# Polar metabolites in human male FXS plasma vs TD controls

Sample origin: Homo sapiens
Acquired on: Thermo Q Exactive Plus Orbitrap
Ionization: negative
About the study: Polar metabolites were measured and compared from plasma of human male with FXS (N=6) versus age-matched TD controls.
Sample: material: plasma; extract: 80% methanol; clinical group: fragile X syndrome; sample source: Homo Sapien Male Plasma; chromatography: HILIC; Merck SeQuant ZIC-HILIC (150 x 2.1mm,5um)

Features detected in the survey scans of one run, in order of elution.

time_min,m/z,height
15.61,177.041,7.6e4
15.61,108.032,7.2e4
15.61,126.030,7.1e4
15.61,115.050,7.0e4
15.61,104.024,6.6e4
15.61,84.019,6.4e4
15.61,149.054,6.4e4
15.64,74.992,2.1e5
15.64,129.031,1.8e5
15.66,172.949,8.6e4
15.76,133.051,5.0e5
15.76,199.073,6.8e4
15.78,94.976,1.6e5
15.78,94.984,7.4e4
15.83,79.029,9.0e4
15.85,94.976,1.4e5
15.85,165.077,7.4e4
15.85,117.045,6.4e4
15.88,172.949,8.8e4
15.95,466.870,1.8e5
15.95,99.924,7.6e4
15.97,131.034,8.1e5
15.97,168.041,6.9e4
16.02,94.976,1.5e5
16.05,485.880,2.3e5
16.05,562.858,2.3e5
16.07,131.035,6.0e5
16.07,114.935,7.8e4
16.07,144.019,7.1e4
16.17,133.051,7.5e5
16.17,214.073,2.7e5
16.17,158.046,2.3e5
16.17,199.062,1.7e5
16.17,123.030,1.5e5
16.17,126.030,1.2e5
16.17,94.040,1.1e5
16.17,211.073,1.1e5
16.17,218.068,1.0e5
16.17,97.003,1.0e5
16.17,115.014,1.0e5
